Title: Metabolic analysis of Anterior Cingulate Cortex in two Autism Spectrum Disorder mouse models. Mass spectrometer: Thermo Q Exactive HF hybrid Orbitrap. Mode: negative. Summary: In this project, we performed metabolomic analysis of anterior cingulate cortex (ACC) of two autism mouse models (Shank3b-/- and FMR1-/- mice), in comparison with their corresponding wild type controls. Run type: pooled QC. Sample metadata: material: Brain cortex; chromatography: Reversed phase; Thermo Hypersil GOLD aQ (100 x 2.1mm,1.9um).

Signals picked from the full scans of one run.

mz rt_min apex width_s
160.8974 12.22 1.1e5 3
351.2186 12.23 3.4e5 10
211.1345 12.23 3.1e5 4
160.9746 12.24 1.4e5 5
169.1239 12.25 2.3e5 5
115.9424 12.27 2.5e5 3
377.2013 12.27 8.9e4 6
299.0446 12.27 8.3e4 4
297.0480 12.28 5.5e5 4
298.0471 12.28 1.2e5 4
283.1923 12.28 1.1e5 5
230.9393 12.28 9.0e5 166
227.1659 12.28 9.7e4 4
189.0788 12.28 9.0e4 16
222.0230 12.29 1.2e5 89
155.0274 12.31 1.1e5 5
445.1882 12.31 5.6e5 5
307.1594 12.31 1.1e5 5
242.9621 12.32 1.6e5 95
415.2649 12.32 1.0e5 9
278.9254 12.32 9.6e4 37
245.9548 12.33 1.5e5 84
115.8984 12.34 3.8e5 8
201.1501 12.34 2.1e5 4
116.9059 12.34 9.9e4 13
116.9516 12.35 1.1e5 5
236.0392 12.35 1.0e5 6
217.9623 12.36 3.4e5 246
173.9553 12.37 5.3e5 33
376.2171 12.37 1.4e5 4
257.9742 12.37 1.3e5 50
158.9752 12.37 8.3e4 8
279.1278 12.37 9.8e4 3
236.0421 12.37 9.7e4 14
175.9517 12.38 2.5e5 20
208.9220 12.38 1.9e5 13
467.3027 12.38 1.9e5 3
407.2814 12.38 1.5e5 3
172.9576 12.38 1.2e5 247
349.2030 12.38 1.1e5 5
373.0460 12.39 3.4e5 5
189.0365 12.39 2.2e5 177
379.2165 12.39 1.4e5 8
128.9502 12.40 1.4e5 41
266.0178 12.41 1.9e5 7
311.0216 12.41 1.4e5 11
221.0324 12.41 1.0e5 10
215.0428 12.41 9.9e4 11
202.0388 12.41 8.7e4 63
206.0506 12.41 8.6e4 60
207.0469 12.41 8.2e4 47
131.9448 12.41 4.2e5 23
101.9341 12.41 3.7e5 181
193.0306 12.41 1.3e5 19
479.2113 12.41 8.2e4 5
117.9195 12.42 1.0e6 175
216.0390 12.42 6.9e5 14
213.1502 12.42 4.9e5 5
133.9241 12.42 3.7e5 9
287.2236 12.42 2.8e5 4
267.0142 12.42 1.8e5 8
257.1765 12.42 1.2e5 3
134.9223 12.42 1.1e5 6
188.9672 12.42 9.7e4 11
217.0037 12.42 4.2e5 10
421.1188 12.43 2.7e5 6
367.1807 12.43 9.3e4 3
232.9759 12.43 2.6e5 8
220.0359 12.43 1.2e5 11
329.2344 12.43 1.6e5 7
310.0250 12.43 1.6e5 11
201.9580 12.44 2.6e5 10
473.2199 12.44 2.5e5 4
245.0667 12.44 9.0e4 13
231.0511 12.44 6.8e5 13
174.0246 12.44 5.4e5 290
115.9169 12.44 2.0e5 7
241.1816 12.44 1.8e5 5
192.0348 12.44 1.2e5 37
143.9332 12.44 9.9e4 18
307.1594 12.44 9.6e4 5
422.1199 12.44 8.9e4 7
156.9451 12.45 3.1e5 14
246.0630 12.45 1.9e5 11
230.0546 12.45 1.9e5 13
114.9497 12.45 1.5e5 15
203.0352 12.45 1.1e5 41
275.0581 12.45 3.9e5 124
188.0403 12.45 2.2e5 180
327.1645 12.45 2.1e5 10
115.9162 12.45 1.8e5 4
277.1816 12.45 1.7e5 3
247.0593 12.45 1.7e5 11
116.9525 12.46 8.5e4 4
160.9741 12.46 1.4e5 5
276.0544 12.47 6.2e5 143
175.0208 12.47 5.2e5 287
277.0508 12.47 4.5e5 139
195.0269 12.47 2.9e5 175
235.0394 12.47 2.4e5 118
258.9705 12.47 1.6e5 103
116.9515 12.47 9.7e4 12
234.0430 12.47 2.7e5 191
290.0703 12.47 1.1e5 15
244.9549 12.48 7.5e5 200
219.1396 12.48 1.9e5 3
274.0617 12.48 1.4e5 82
243.9586 12.49 5.7e5 197
285.2079 12.49 5.0e5 7
211.1345 12.49 1.5e5 5
204.0306 12.50 1.5e5 349
358.2972 12.51 4.1e5 7
243.1971 12.52 2.0e5 5
215.1658 12.53 3.8e5 4
464.3031 12.54 6.1e5 4
339.1645 12.54 3.5e5 12
323.1543 12.54 8.4e4 4
299.7770 12.55 1.3e5 70
160.9291 12.55 8.7e4 8
323.2237 12.56 3.0e5 4
371.2642 12.56 1.7e5 8
391.2866 12.57 5.8e5 4
451.3080 12.57 2.6e5 4
415.2649 12.57 1.9e5 6
373.0460 12.57 3.8e5 4
227.1660 12.57 1.3e5 4
297.2079 12.57 1.1e5 5
232.9353 12.57 8.3e4 39
331.2500 12.59 1.2e5 5
115.9162 12.59 1.5e5 3
115.9172 12.59 1.2e5 3
351.2186 12.60 5.0e5 7
285.1269 12.60 2.2e5 3
459.1917 12.62 1.3e5 23
333.2082 12.62 2.2e5 5
241.1816 12.63 1.8e5 4
315.1976 12.63 9.0e4 5
205.9429 12.63 3.3e5 102
255.1973 12.63 2.2e5 5
277.1452 12.64 4.5e5 3
160.9742 12.64 1.4e5 6
160.9276 12.64 8.7e4 3
197.0228 12.65 3.0e5 120
390.2410 12.65 1.8e5 4
268.1925 12.66 3.0e5 16
267.1972 12.66 2.0e5 4
309.2081 12.67 2.7e5 8
115.8988 12.67 3.4e5 2
279.1244 12.67 3.3e5 5
173.0284 12.67 1.8e5 272
115.9160 12.67 1.5e5 6
143.9255 12.67 1.4e5 80
118.5562 12.67 1.2e5 5
449.1746 12.68 1.5e5 4
474.2377 12.68 1.1e5 3
118.3053 12.69 4.0e5 5
115.9245 12.69 2.6e5 5
202.9496 12.69 2.3e5 91
413.1987 12.69 2.2e5 5
115.9268 12.69 1.8e5 3
118.3080 12.69 1.8e5 5
243.1971 12.69 9.4e4 4
417.2295 12.70 8.1e5 4
311.2237 12.70 5.0e5 19
260.8612 12.71 4.3e5 83
115.9427 12.71 3.0e5 4
263.1328 12.72 2.3e5 4
277.1815 12.72 1.8e5 4
239.0341 12.72 1.6e5 120
349.2029 12.73 3.9e5 4
218.8529 12.73 2.5e5 84
287.2235 12.73 1.6e5 9
115.9165 12.73 1.3e5 2
370.2607 12.73 7.6e5 18
269.1765 12.73 1.1e5 27
115.8987 12.74 3.1e5 2
297.1174 12.74 2.1e5 4
310.2397 12.75 1.0e5 10
183.1395 12.76 7.0e5 5
415.2648 12.76 1.8e5 6
160.9720 12.76 1.4e5 8
368.2449 12.76 1.2e5 4
229.1815 12.76 1.1e5 4
115.8996 12.77 2.3e5 3
344.8806 12.77 1.1e5 68
447.1357 12.77 1.1e5 4
214.8752 12.77 1.1e5 63
258.8656 12.77 1.0e5 65
160.9009 12.77 9.5e4 3
259.8650 12.78 1.4e5 65
115.9160 12.78 1.4e5 1
336.2271 12.78 1.3e5 8
115.9437 12.79 3.1e5 4
274.8770 12.79 1.6e5 83
327.2185 12.79 8.2e4 7
235.9690 12.79 8.2e4 2
341.1801 12.79 2.4e5 13
335.2236 12.80 5.3e5 9
223.0194 12.80 1.5e5 118
115.9162 12.80 1.3e5 5
